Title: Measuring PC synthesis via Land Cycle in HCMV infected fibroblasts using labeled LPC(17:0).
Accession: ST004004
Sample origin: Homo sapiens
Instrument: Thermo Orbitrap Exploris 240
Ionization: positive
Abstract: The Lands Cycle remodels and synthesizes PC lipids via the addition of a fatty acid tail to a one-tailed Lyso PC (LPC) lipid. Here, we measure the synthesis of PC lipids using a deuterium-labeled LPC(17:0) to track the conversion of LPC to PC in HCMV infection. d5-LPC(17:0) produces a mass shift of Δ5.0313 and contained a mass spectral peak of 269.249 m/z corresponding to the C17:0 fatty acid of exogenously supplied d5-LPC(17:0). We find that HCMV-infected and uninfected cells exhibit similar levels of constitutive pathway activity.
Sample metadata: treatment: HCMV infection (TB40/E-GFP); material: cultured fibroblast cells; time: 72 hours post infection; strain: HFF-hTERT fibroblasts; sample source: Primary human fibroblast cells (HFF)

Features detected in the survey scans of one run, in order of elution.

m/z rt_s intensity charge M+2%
791.561 315 9.9e4 2 -
438.394 316 4.7e5 1 -
478.387 316 2.0e5 - -
534.355 316 2.0e5 1 -
461.287 316 2.0e5 1 -
708.481 316 2.0e5 - -
343.169 316 1.5e5 1 -
557.525 316 1.1e5 1 -
769.547 317 1.1e5 2 -
365.232 317 9.7e4 - -
556.338 317 9.4e4 - -
292.261 317 1.9e5 1 -
747.535 317 1.3e5 2 -
439.305 318 1.7e5 1 -
374.290 318 1.6e5 1 -
429.089 318 1.1e5 - -
706.466 318 1.1e5 1 -
303.289 318 4.1e5 1 -
379.282 318 2.2e5 - -
725.521 318 1.5e5 2 -
325.271 318 1.2e5 1 -
515.356 318 8.9e4 - -
357.300 319 1.4e5 - -
479.298 319 9.8e4 - -
413.324 320 7.9e5 1 4
696.481 320 4.7e5 1 9
391.342 320 3.7e5 1 -
522.355 320 2.2e5 - -
703.508 320 2.2e5 2 -
408.368 320 1.1e5 - -
339.289 320 1.1e5 - -
281.245 321 1.5e5 1 -
381.337 321 9.8e4 1 -
681.495 322 2.1e5 2 -
544.337 322 1.0e5 1 -
303.232 322 8.4e4 1 -
265.253 322 4.6e5 1 -
659.482 322 3.2e5 2 -
690.471 322 1.7e5 - -
311.179 322 1.6e5 - -
247.242 322 1.5e5 1 -
397.342 323 7.0e5 1 4
297.279 323 2.2e5 1 -
396.358 323 2.1e5 1 -
544.421 323 1.8e5 - -
538.387 323 1.8e5 - -
466.329 323 1.0e5 - -
602.390 323 1.0e5 1 -
523.360 323 9.1e4 - -
409.380 324 8.4e4 1 -
543.418 325 6.3e5 - -
487.447 325 3.8e5 1 -
637.468 325 3.3e5 2 -
660.359 325 1.9e5 1 -
410.472 325 1.4e5 1 -
392.170 325 1.3e5 - -
383.313 325 1.3e5 - -
378.309 325 1.1e5 - -
356.327 325 8.7e4 - -
615.455 325 4.2e5 2 -
351.287 325 4.0e5 1 -
327.289 325 2.7e5 1 -
398.363 325 2.5e5 - -
372.313 325 2.1e5 1 -
332.321 325 1.6e5 1 -
699.497 325 1.3e5 1 -
329.305 325 1.2e5 1 -
355.284 325 1.2e5 1 -
350.332 325 9.9e4 - -
367.282 326 3.8e5 1 -
560.371 326 1.5e5 1 -
369.347 326 1.1e5 1 -
830.620 326 8.8e4 1 -
521.360 326 8.5e4 - -
520.361 326 8.0e4 - -
453.336 327 6.6e5 1 -
722.497 327 4.0e5 1 13
593.442 327 3.7e5 2 -
600.499 327 2.1e5 1 -
345.300 327 2.1e5 1 -
397.274 327 1.5e5 1 -
390.173 327 1.1e5 1 -
691.474 327 9.8e4 - -
423.395 327 2.7e5 1 -
419.236 327 2.7e5 1 -
439.339 327 2.0e5 1 -
786.594 327 1.1e5 1 -
372.347 328 1.2e6 1 3
311.294 329 5.3e5 1 -
415.342 329 4.2e5 1 -
571.429 329 2.9e5 2 -
450.379 329 1.9e5 1 -
298.310 329 1.4e5 1 -
328.321 329 1.2e5 - -
452.410 329 9.2e4 1 -
455.334 329 8.7e5 1 5
379.248 329 1.8e5 1 -
554.442 329 1.4e5 1 -
534.473 329 8.2e4 - -
475.303 330 3.5e5 1 -
